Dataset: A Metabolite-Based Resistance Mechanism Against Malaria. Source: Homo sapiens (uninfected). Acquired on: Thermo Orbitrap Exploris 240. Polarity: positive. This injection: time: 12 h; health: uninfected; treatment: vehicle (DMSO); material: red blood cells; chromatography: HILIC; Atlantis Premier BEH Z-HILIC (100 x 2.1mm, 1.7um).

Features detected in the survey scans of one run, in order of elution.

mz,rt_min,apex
244.118,0.90,1.8e5
284.170,0.90,1.5e5
633.254,0.90,1.5e5
216.159,0.90,1.4e5
342.212,0.90,1.4e5
286.274,0.90,1.3e5
405.165,0.90,1.3e5
452.181,0.90,8.9e4
419.144,0.90,8.6e4
403.149,0.90,7.7e4
467.300,0.90,7.3e4
237.133,0.90,7.3e4
314.217,0.92,4.3e5
298.186,0.92,4.2e5
450.378,0.92,3.2e5
274.128,0.92,2.8e5
423.176,0.92,2.3e5
254.159,0.92,2.1e5
312.201,0.92,2.0e5
512.202,0.92,1.7e5
154.086,0.92,1.6e5
300.289,0.92,1.5e5
183.149,0.92,1.3e5
423.274,0.92,1.3e5
494.404,0.92,1.1e5
365.134,0.92,8.2e4
209.138,0.93,6.5e5
270.191,0.93,5.9e5
370.295,0.93,5.2e5
608.384,0.93,5.0e5
438.321,0.93,4.5e5
244.263,0.93,4.4e5
442.352,0.93,4.2e5
464.336,0.93,3.0e5
652.410,0.93,2.6e5
253.164,0.93,2.6e5
482.347,0.93,2.3e5
226.165,0.93,2.1e5
696.436,0.93,2.0e5
544.228,0.93,1.7e5
349.139,0.93,1.5e5
223.154,0.93,1.4e5
703.574,0.93,1.4e5
326.217,0.93,1.3e5
232.118,0.93,1.3e5
258.279,0.93,1.1e5
210.076,0.93,8.6e4
215.125,0.93,7.4e4
170.117,0.95,6.4e5
172.206,0.95,6.0e5
282.191,0.95,4.5e5
347.123,0.95,4.5e5
319.128,0.95,4.4e5
214.107,0.95,3.9e5
188.128,0.95,3.8e5
133.086,0.95,3.5e5
186.221,0.95,3.5e5
328.232,0.95,3.4e5
139.123,0.95,3.3e5
182.985,0.95,3.3e5
363.154,0.95,3.2e5
287.080,0.95,3.1e5
228.232,0.95,2.5e5
230.102,0.95,2.5e5
480.332,0.95,2.5e5
379.149,0.95,2.5e5
238.164,0.95,2.2e5
122.096,0.95,2.2e5
222.148,0.95,2.0e5
260.112,0.95,2.0e5
202.142,0.95,1.9e5
171.185,0.95,1.8e5
200.091,0.95,1.7e5
213.095,0.95,1.6e5
246.097,0.95,1.4e5
244.154,0.95,1.3e5
407.144,0.95,1.3e5
182.190,0.95,1.2e5
168.065,0.95,1.1e5
304.211,0.95,1.0e5
395.144,0.95,9.6e4
128.070,0.95,8.5e4
194.117,0.96,5.8e5
186.981,0.96,3.8e5
190.979,0.96,3.4e5
125.107,0.96,2.7e5
184.144,0.96,2.6e5
185.983,0.96,2.3e5
797.263,0.96,2.2e5
243.279,0.96,2.2e5
181.988,0.96,1.9e5
841.388,0.96,1.7e5
131.118,0.96,1.6e5
125.986,0.96,1.1e5
138.091,0.96,1.0e5
139.988,0.96,9.3e4
140.995,0.96,9.3e4
184.073,0.96,9.1e4
178.122,0.96,9.0e4
100.112,0.98,2.3e5
97.076,0.98,2.2e5
797.053,0.98,1.5e5
98.071,0.98,6.7e4
841.277,0.99,2.1e5
797.158,0.99,2.1e5
841.166,0.99,1.8e5
757.450,0.99,1.4e5
890.588,0.99,1.2e5
841.500,0.99,9.3e4
225.126,0.99,7.6e4
757.100,0.99,7.1e4
890.764,1.01,1.9e5
757.402,1.01,1.3e5
797.316,1.01,1.1e5
890.941,1.01,9.7e4
841.110,1.01,8.7e4
796.948,1.03,2.0e5
841.221,1.03,1.9e5
797.211,1.03,1.9e5
890.705,1.03,1.1e5
841.056,1.03,8.9e4
261.130,1.04,3.6e5
258.097,1.04,3.4e5
277.104,1.04,3.3e5
218.211,1.04,1.8e5
261.111,1.04,1.5e5
285.210,1.04,1.2e5
90.091,1.04,1.1e5
797.369,1.04,1.0e5
328.213,1.04,7.2e4
852.138,1.04,7.0e4
243.182,1.04,7.0e4
118.086,1.06,3.0e5
173.078,1.06,2.1e5
168.123,1.06,1.0e5
293.149,1.06,1.0e5
151.096,1.07,2.9e5
97.039,1.07,2.7e5
283.190,1.07,6.3e4
284.187,1.09,2.4e5
80.020,1.10,1.2e5
196.154,1.12,1.1e5
388.316,1.12,7.1e4
240.161,1.13,6.5e4
175.086,1.15,2.0e5
232.154,1.15,1.2e5
113.107,1.21,2.7e5
88.075,1.23,3.0e5
139.123,1.23,1.5e5
97.039,1.24,3.8e5
80.020,1.24,3.2e5
375.321,1.24,2.6e5
175.086,1.26,2.4e5
115.123,1.29,1.7e5
80.020,1.30,4.0e5
61.011,1.30,1.4e5
228.268,1.30,8.9e4
708.510,1.33,3.8e5
310.222,1.33,8.6e4
198.076,1.36,2.0e5
352.232,1.36,9.3e4
343.331,1.36,7.8e4
520.332,1.36,6.8e4
196.096,1.36,6.5e4
80.020,1.38,4.2e5
393.165,1.38,3.8e5
344.227,1.38,2.9e5
88.075,1.38,2.9e5
287.080,1.38,1.9e5
388.254,1.38,1.7e5
146.980,1.38,8.1e4
300.201,1.40,6.5e5
398.326,1.40,6.1e5
386.326,1.40,6.0e5
212.091,1.40,4.2e5
654.131,1.40,4.1e5
414.357,1.40,3.7e5
170.117,1.40,3.4e5
167.154,1.40,2.7e5
188.128,1.40,2.6e5
283.175,1.40,2.5e5
210.110,1.40,2.3e5
370.294,1.40,1.8e5
328.232,1.40,1.8e5
318.300,1.40,1.7e5
432.280,1.40,1.4e5
253.263,1.40,1.3e5
412.341,1.40,1.3e5
347.123,1.40,1.1e5
528.233,1.40,1.1e5
358.294,1.40,7.6e4
214.253,1.40,7.4e4
274.274,1.41,3.4e5
440.336,1.41,3.1e5
391.149,1.41,3.0e5
619.163,1.41,2.5e5
456.331,1.41,1.5e5
261.130,1.41,1.5e5
277.104,1.41,1.4e5
526.430,1.41,1.1e5
